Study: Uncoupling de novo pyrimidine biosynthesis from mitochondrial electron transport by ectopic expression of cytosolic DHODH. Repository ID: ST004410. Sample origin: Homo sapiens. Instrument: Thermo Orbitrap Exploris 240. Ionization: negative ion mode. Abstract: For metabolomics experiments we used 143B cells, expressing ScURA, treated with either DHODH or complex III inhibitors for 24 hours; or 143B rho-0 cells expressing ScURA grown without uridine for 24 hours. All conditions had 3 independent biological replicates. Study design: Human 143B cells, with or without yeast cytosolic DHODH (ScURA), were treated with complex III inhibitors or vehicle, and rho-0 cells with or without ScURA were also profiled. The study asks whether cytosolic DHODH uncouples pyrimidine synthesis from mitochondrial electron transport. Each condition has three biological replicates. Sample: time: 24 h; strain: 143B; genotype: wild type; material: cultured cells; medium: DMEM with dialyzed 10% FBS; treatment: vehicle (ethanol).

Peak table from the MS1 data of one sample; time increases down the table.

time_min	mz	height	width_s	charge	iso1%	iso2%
7.13	384.482	1.1e5	16	-	-	-
7.13	642.329	1.1e5	8	-	-	-
7.13	587.329	9.9e4	10	-	-	-
7.13	786.334	9.4e4	9	-	-	-
7.13	623.330	8.8e4	18	-	-	-
7.13	781.673	7.3e4	7	-	-	-
7.13	381.487	7.1e4	6	-	-	-
7.13	262.976	7.1e4	11	-	-	-
7.13	496.993	6.5e4	11	-	-	-
7.13	213.983	5.4e4	8	-	-	-
7.14	118.993	1.5e6	12	-	-	-
7.14	290.088	3.4e5	6	-	-	-
7.14	344.075	2.1e5	7	-	-	-
7.14	326.065	1.7e5	7	-	-	-
7.14	621.999	1.5e5	9	-	-	-
7.14	194.989	1.1e5	17	-	-	-
7.14	123.949	9.5e4	21	-	-	-
7.14	144.067	9.2e4	9	-	-	-
7.14	108.920	9.1e4	13	-	-	-
7.14	306.192	7.6e4	7	-	-	-
7.14	437.486	7.1e4	12	-	-	-
7.14	346.072	5.0e4	5	-	-	-
7.16	74.940	1.0e6	8	-	-	-
7.16	333.220	3.2e5	13	-	-	-
7.16	409.986	2.1e5	17	-	-	-
7.16	695.998	2.0e5	21	-	-	-
7.16	244.985	1.5e5	17	-	-	-
7.16	357.981	1.3e5	13	-	-	-
7.16	246.982	1.1e5	12	-	-	-
7.16	335.236	1.0e5	9	-	-	-
7.16	202.084	8.7e4	8	-	-	-
7.16	224.983	7.5e4	21	-	-	-
7.16	697.995	7.4e4	8	-	-	-
7.16	841.336	6.5e4	7	-	-	-
7.17	321.238	1.0e6	20	-	-	-
7.17	195.976	7.6e5	16	-	-	-
7.17	87.973	4.4e5	18	-	-	-
7.17	197.973	3.2e5	18	-	-	-
7.17	694.001	3.1e5	5	-	-	-
7.17	693.336	2.4e5	9	-	-	-
7.17	784.004	2.1e5	16	-	-	-
7.17	356.982	1.9e5	13	-	-	-
7.17	328.484	1.7e5	13	-	-	-
7.17	466.970	1.4e5	18	-	-	-
7.17	516.658	1.3e5	12	-	-	-
7.17	640.332	1.3e5	11	-	-	-
7.17	676.334	1.3e5	16	-	-	-
7.17	658.666	1.3e5	7	-	-	-
7.17	460.992	1.1e5	15	-	-	-
7.17	106.923	1.1e5	9	-	-	-
7.17	675.668	1.1e5	7	-	-	-
7.17	765.339	1.1e5	7	-	-	-
7.17	331.480	1.0e5	18	-	-	-
7.17	463.987	9.8e4	5	-	-	-
7.17	675.002	9.6e4	23	-	-	-
7.17	692.004	8.0e4	9	-	-	-
7.17	517.324	7.4e4	6	-	-	-
7.17	90.028	6.9e4	10	-	-	-
7.19	218.033	1.9e6	7	-	-	-
7.19	160.842	1.8e6	6	-	-	-
7.19	162.839	1.7e6	5	-	-	-
7.19	197.808	1.3e6	3	-	-	-
7.19	134.895	1.0e6	4	-	-	-
7.19	140.976	8.8e5	10	-	-	-
7.19	199.805	7.4e5	6	-	-	-
7.19	142.973	7.2e5	18	-	-	-
7.19	305.189	4.4e5	23	-	-	-
7.19	164.836	4.3e5	3	-	-	-
7.19	89.970	4.1e5	13	-	-	-
7.19	116.035	3.0e5	47	-	-	-
7.19	136.892	2.6e5	14	-	-	-
7.19	840.003	2.1e5	11	-	-	-
7.19	144.970	1.9e5	20	-	-	-
7.19	301.983	1.9e5	10	-	-	-
7.19	248.980	1.9e5	7	-	-	-
7.19	303.980	1.8e5	12	-	-	-
7.19	330.481	1.7e5	14	-	-	-
7.19	250.977	1.3e5	7	-	-	-
7.19	164.012	1.3e5	13	-	-	-
7.19	624.995	1.2e5	21	-	-	-
7.19	676.999	1.2e5	21	-	-	-
7.19	731.001	1.1e5	8	-	-	-
7.19	358.979	8.6e4	11	-	-	-
7.19	436.487	6.8e4	7	-	-	-
7.20	394.975	2.8e5	17	-	-	-
7.20	208.935	2.5e5	4	-	-	-
7.20	801.340	1.4e5	14	-	-	-
7.20	835.343	1.3e5	7	-	-	-
7.20	132.030	1.1e5	17	-	-	-
7.22	128.035	1.8e6	23	-	-	-
7.22	318.980	4.3e5	19	-	-	-
7.22	102.020	3.1e5	25	-	-	-
7.22	307.186	1.6e5	16	-	-	-
7.22	294.982	1.1e5	8	-	-	-
7.24	164.840	1.7e6	4	-	-	-
7.24	162.842	1.6e6	4	-	-	-
7.24	168.989	1.0e6	10	-	-	-
7.24	92.928	7.5e5	31	-	-	-
7.24	320.244	7.3e5	12	-	-	-
7.24	212.979	7.3e5	23	-	-	-
7.24	165.837	6.7e5	5	-	-	-
7.24	154.028	5.8e5	4	-	-	-
7.24	166.835	5.7e5	5	-	-	-
7.24	362.969	4.8e5	17	-	-	-
7.24	166.837	4.2e5	4	-	-	-
7.24	159.066	3.5e5	27	-	-	-
7.24	103.999	3.2e5	7	-	-	-
7.24	103.004	2.7e5	19	-	-	-
7.24	444.972	2.4e5	17	-	-	-
7.24	328.169	1.9e5	6	-	-	-
7.24	293.049	1.8e5	12	-	-	-
7.25	549.175	2.0e6	6	1	20	24
7.25	219.034	1.2e6	6	-	-	-
7.25	84.991	1.1e6	18	-	-	-
7.25	347.074	6.6e5	7	-	-	-
7.25	129.019	4.6e5	23	-	-	-
7.25	609.130	4.2e5	8	-	-	-
7.25	178.977	4.1e5	28	-	-	-
7.25	245.043	3.9e5	7	-	-	-
7.25	187.098	3.1e5	30	-	-	-
7.25	105.019	2.4e5	19	-	-	-
7.25	196.065	2.1e5	5	-	-	-
7.25	307.205	2.0e5	10	-	-	-
7.25	230.986	1.7e5	11	-	-	-
7.27	131.035	1.0e6	34	-	-	-
7.27	87.009	9.0e5	27	-	-	-
7.27	607.134	5.5e5	6	-	-	-
7.27	145.051	4.8e5	33	-	-	-
7.27	84.009	4.8e5	27	-	-	-
7.27	350.030	4.1e5	7	-	-	-
7.27	72.993	3.9e5	23	-	-	-
7.27	173.046	3.4e5	20	-	-	-
7.27	161.057	3.3e5	7	-	-	-
7.27	165.041	3.2e5	7	-	-	-
7.27	299.259	2.3e5	7	-	-	-
7.27	349.071	2.1e5	14	-	-	-
7.27	294.210	1.7e5	22	-	-	-
7.27	147.030	1.6e5	15	-	-	-
7.27	370.088	1.2e5	7	-	-	-
7.28	74.025	1.4e6	11	-	-	-
7.28	88.004	1.3e6	19	-	-	-
7.28	329.006	9.6e5	5	-	-	-
7.28	215.038	9.4e5	7	-	-	-
7.28	96.971	7.6e5	4	-	-	-
7.28	729.238	7.2e5	5	-	-	-
7.28	269.249	5.3e5	34	-	-	-
7.28	331.002	4.6e5	6	-	-	-
7.28	352.027	4.0e5	6	-	-	-
7.28	187.061	2.9e5	11	-	-	-
7.28	63.808	2.9e5	5	-	-	-
7.28	99.970	2.4e5	6	-	-	-
7.28	201.077	1.8e5	26	-	-	-
7.28	221.082	1.7e5	8	-	-	-
7.28	319.091	1.5e5	8	-	-	-
7.30	171.103	1.0e6	33	-	-	-
7.30	806.278	3.0e5	6	-	-	-
7.30	418.112	2.5e5	7	-	-	-
7.30	213.186	2.5e5	47	-	-	-
7.30	233.043	2.4e5	8	-	-	-
7.30	183.103	2.3e5	10	-	-	-
7.30	78.959	1.8e5	12	-	-	-
7.30	115.077	1.6e5	8	-	-	-
7.30	159.103	1.6e5	19	-	-	-
7.30	213.077	1.2e5	10	-	-	-
7.31	227.202	1.5e6	36	-	-	-
7.31	256.096	9.6e5	7	-	-	-
7.31	297.244	7.6e5	35	-	-	-
7.31	241.217	6.9e5	54	1	25	-
7.31	231.099	5.0e5	11	-	-	-
7.31	215.129	1.9e5	4	-	-	-
7.31	189.077	1.8e5	7	-	-	-
7.31	72.009	1.8e5	6	-	-	-
7.31	330.003	1.5e5	5	-	-	-
7.33	269.212	1.8e6	36	1	18	-
7.33	367.105	1.4e6	15	-	-	-
7.33	253.217	1.2e6	56	-	-	-
7.33	199.170	9.9e5	24	-	-	-
7.33	197.022	7.0e5	9	-	-	-
7.33	375.153	6.4e5	5	-	-	-
7.33	366.108	6.0e5	9	-	-	-
7.33	176.010	4.7e5	5	-	-	-
7.33	173.082	2.7e5	29	-	-	-
7.33	117.056	1.7e5	4	-	-	-
7.34	75.009	1.6e6	33	-	-	-
7.34	381.110	1.4e6	5	-	-	-
7.34	281.249	9.9e5	32	1	25	-
7.34	255.224	6.0e5	7	-	-	-
7.34	328.117	5.8e5	5	-	-	-
7.34	436.158	5.7e5	7	1	34	-
7.34	283.192	3.6e5	10	-	-	-
7.34	417.187	3.6e5	16	-	-	-
7.34	316.116	2.7e5	8	-	-	-
7.34	307.115	2.2e5	15	-	-	-
7.34	311.296	2.1e5	10	-	-	-
7.34	70.816	1.5e5	15	-	-	-
7.34	158.082	1.2e5	5	-	-	-
7.36	101.024	1.7e6	16	-	-	-
7.36	242.052	7.3e5	15	-	-	-
7.36	165.019	6.8e5	9	-	-	-
7.36	85.030	4.9e5	15	-	-	-
7.36	293.010	3.6e5	6	-	-	-
7.36	460.106	3.5e5	9	-	-	-
7.36	157.123	3.5e5	19	-	-	-
7.36	99.045	2.0e5	12	-	-	-
7.36	181.966	1.8e5	5	-	-	-
7.36	298.247	1.7e5	11	-	-	-
7.36	95.014	1.6e5	11	-	-	-
7.36	295.007	1.2e5	5	-	-	-
7.38	145.062	2.0e6	3	-	-	-
7.38	119.035	7.5e5	14	-	-	-
7.38	304.071	5.5e5	5	-	-	-
7.38	277.033	4.1e5	8	-	-	-
7.38	226.865	3.6e5	7	-	-	-
7.38	547.169	3.0e5	9	-	-	-
7.38	271.004	2.4e5	5	-	-	-
7.38	382.048	2.4e5	4	-	-	-
7.38	169.087	1.8e5	21	-	-	-
7.38	111.009	1.8e5	6	-	-	-
7.38	155.071	1.6e5	5	-	-	-
7.38	213.113	1.5e5	7	-	-	-
7.38	153.056	1.1e5	6	-	-	-
7.39	359.119	8.3e5	7	-	-	-
7.39	143.035	6.9e5	12	-	-	-
7.39	255.225	6.5e5	13	-	-	-
7.39	73.030	6.4e5	60	-	-	-
7.39	166.054	6.3e5	54	-	-	-
7.39	185.118	6.0e5	34	-	-	-
7.39	196.054	5.8e5	9	-	-	-
7.39	185.082	3.7e5	22	-	-	-
7.39	171.066	3.7e5	16	-	-	-
7.39	228.205	2.7e5	24	-	-	-
7.39	99.009	2.6e5	28	-	-	-
7.39	187.134	2.0e5	20	-	-	-
7.39	166.994	1.7e5	6	-	-	-
7.39	421.586	1.5e5	6	-	-	-
7.41	113.024	1.4e6	13	-	-	-
7.41	271.228	5.1e5	19	-	-	-
7.41	143.071	4.3e5	39	-	-	-
7.41	752.133	2.8e5	10	-	-	-
7.41	83.014	2.2e5	12	-	-	-
7.41	335.095	2.0e5	7	-	-	-
7.41	462.128	2.0e5	7	-	-	-
7.41	700.075	1.7e5	5	-	-	-
7.42	282.065	5.6e5	11	-	-	-
7.42	188.068	5.2e5	6	-	-	-
7.42	431.091	4.3e5	7	-	-	-
7.42	185.155	3.4e5	55	-	-	-
7.42	662.603	2.9e5	6	-	-	-
7.42	170.997	2.9e5	29	-	-	-
7.42	327.130	2.5e5	11	-	-	-
7.42	90.028	2.1e5	10	-	-	-
7.42	309.109	2.0e5	11	-	-	-
7.42	130.051	1.9e5	16	-	-	-
7.42	383.099	1.9e5	6	-	-	-
7.42	241.012	1.8e5	5	-	-	-
7.44	161.046	8.2e5	36	-	-	-
7.44	842.165	7.2e5	7	1	39	-
7.44	243.028	5.7e5	8	-	-	-
7.44	698.079	5.5e5	22	-	-	-
7.44	830.153	3.1e5	17	-	-	-
7.44	686.099	2.5e5	7	-	-	-
7.44	149.046	2.0e5	8	-	-	-
7.44	97.030	1.6e5	14	-	-	-
7.44	281.161	1.6e5	14	-	-	-
7.45	213.150	4.0e5	45	-	-	-
7.45	199.098	2.6e5	11	-	-	-
7.45	121.030	2.5e5	7	-	-	-
7.45	508.121	2.1e5	6	-	-	-
7.47	237.125	7.6e5	27	-	-	-
7.47	402.164	5.7e5	12	-	-	-
7.47	205.018	2.2e5	19	-	-	-
7.47	752.635	1.9e5	4	-	-	-
7.47	265.021	1.2e5	6	-	-	-
7.48	331.555	3.7e5	9	-	-	-
7.48	257.078	2.4e5	8	-	-	-
7.48	482.040	1.8e5	6	-	-	-
7.48	200.174	1.7e5	16	-	-	-
7.48	60.982	1.5e5	15	-	-	-
7.50	115.040	6.6e5	64	-	-	-
7.50	278.981	6.4e5	6	-	-	-
7.50	203.021	5.9e5	9	-	-	-
7.50	199.134	5.4e5	7	-	-	-
7.50	87.045	2.2e5	27	-	-	-
7.50	114.056	1.5e5	12	-	-	-
7.51	328.059	1.8e6	12	1	21	-
7.51	326.129	1.7e6	10	-	-	-
7.51	145.058	4.8e5	5	-	-	-
7.51	457.167	2.9e5	14	-	-	-
7.51	481.164	2.9e5	13	-	-	-
7.51	517.164	2.6e5	9	-	-	-
7.51	563.179	2.1e5	10	-	-	-
7.51	147.030	1.4e5	5	-	-	-
7.53	613.160	1.4e6	8	-	-	-
7.53	308.080	1.0e6	26	1	13	-
7.53	60.991	6.8e5	9	-	-	-
7.53	321.088	5.7e5	28	-	-	-
7.53	635.142	5.3e5	8	-	-	-
7.53	60.987	5.2e5	14	-	-	-
7.53	199.000	2.1e5	10	-	-	-
7.53	404.053	2.0e5	9	-	-	-
7.53	143.108	1.9e5	20	-	-	-
7.53	361.996	1.3e5	10	-	-	-
7.53	227.129	1.3e5	4	-	-	-
7.55	129.056	7.5e5	33	-	-	-
7.55	61.000	5.7e5	10	-	-	-
7.55	496.109	2.5e5	15	-	-	-
7.55	243.039	1.8e5	6	-	-	-
7.55	61.004	1.7e5	17	-	-	-
7.56	356.149	5.4e5	17	-	-	-
7.56	76.520	2.8e5	8	-	-	-
7.58	181.039	6.7e5	9	-	-	-
7.58	60.009	3.0e5	17	-	-	-
7.58	128.997	2.7e5	47	-	-	-
7.58	183.036	2.5e5	8	-	-	-
7.59	145.066	8.5e5	10	-	-	-
7.59	145.067	4.0e5	9	-	-	-
7.59	495.115	3.4e5	10	-	-	-
7.61	493.120	8.7e5	8	-	-	-
7.61	255.224	4.8e5	11	-	-	-
7.61	347.050	4.2e5	9	-	-	-
7.61	349.045	2.8e5	11	-	-	-
7.61	257.054	1.8e5	8	-	-	-
7.61	86.025	1.7e5	5	-	-	-
7.61	111.009	1.6e5	7	-	-	-
7.62	540.054	1.6e6	21	1	28	-
7.62	319.027	1.2e6	10	-	-	-
7.62	146.059	9.6e5	10	-	-	-
7.62	171.139	6.1e5	49	-	-	-
7.62	282.252	2.3e5	9	-	-	-
7.62	329.087	2.1e5	9	-	-	-
7.64	808.171	1.6e6	10	1	46	-
7.64	157.051	3.1e5	11	-	-	-
7.64	109.041	2.6e5	9	-	-	-
7.64	487.178	1.5e5	9	-	-	-
7.65	76.970	1.1e6	15	-	-	-
7.65	167.044	6.0e5	14	-	-	-
7.65	346.055	3.4e5	20	-	-	-
7.65	508.065	3.3e5	13	-	-	-
7.65	73.567	2.6e5	19	-	-	-
7.65	131.071	2.3e5	30	-	-	-
7.65	700.076	1.9e5	8	-	-	-
7.67	199.170	9.0e5	62	-	-	-
7.67	82.030	3.6e5	13	-	-	-
7.67	187.061	1.6e5	6	-	-	-
7.69	95.980	5.4e5	13	-	-	-
7.69	226.864	5.3e5	16	-	-	-
7.69	809.155	3.7e5	7	-	-	-
7.69	254.221	2.5e5	52	-	-	-
7.70	314.097	7.1e5	9	-	-	-
7.70	218.067	6.3e5	8	-	-	-
7.70	845.167	3.5e5	4	-	-	-
7.70	433.103	3.3e5	8	-	-	-
7.70	257.078	2.7e5	8	-	-	-
7.70	199.098	2.4e5	19	-	-	-
7.72	328.128	1.8e6	7	1	17	-
7.72	121.041	6.4e5	18	-	-	-
7.72	169.087	1.6e5	9	-	-	-
7.73	306.072	1.5e6	9	-	-	-
7.73	307.074	9.4e5	29	-	-	-
7.73	255.242	4.8e5	24	-	-	-
7.73	173.046	1.9e5	8	-	-	-
7.75	115.076	1.5e5	7	-	-	-
7.76	304.061	9.0e5	16	1	20	20
7.76	76.520	3.2e5	17	-	-	-
7.76	227.165	2.6e5	35	-	-	-
7.76	89.043	1.9e5	11	-	-	-
7.76	341.108	1.7e5	6	-	-	-
7.76	119.035	1.7e5	6	-	-	-
7.78	309.076	5.3e5	10	-	-	-
7.78	116.072	2.3e5	14	-	-	-
7.78	145.051	2.2e5	31	-	-	-
7.79	272.089	8.5e5	28	-	-	-
7.79	288.066	2.9e5	25	-	-	-
7.79	280.036	2.1e5	5	-	-	-
7.79	113.036	1.7e5	7	-	-	-
7.81	255.224	4.0e5	19	-	-	-
7.81	614.163	3.6e5	25	-	-	-
7.81	361.995	2.8e5	12	-	-	-
7.81	511.124	2.6e5	13	-	-	-
7.82	489.142	1.8e6	17	1	19	-
7.82	152.535	9.9e5	12	-	-	-
7.82	796.226	7.7e5	10	1	29	-
7.82	306.088	6.2e5	7	-	-	-
7.82	72.993	1.9e5	17	-	-	-
7.84	231.062	1.6e6	13	1	11	-
7.84	131.046	1.5e6	12	-	-	-
7.84	170.046	4.8e5	13	-	-	-
7.84	255.242	3.8e5	5	-	-	-
7.84	302.099	3.8e5	12	-	-	-
7.84	672.209	2.6e5	14	-	-	-
7.84	434.087	2.2e5	9	-	-	-
7.84	167.035	1.4e5	9	-	-	-
7.84	213.113	1.3e5	7	-	-	-
7.86	819.261	2.8e5	14	-	-	-
7.86	165.041	2.4e5	20	-	-	-
7.87	80.965	5.9e5	62	-	-	-
7.87	314.112	2.1e5	7	-	-	-
7.87	241.181	2.0e5	48	-	-	-
7.89	521.132	8.9e5	7	-	-	-
7.89	704.198	2.8e5	6	-	-	-
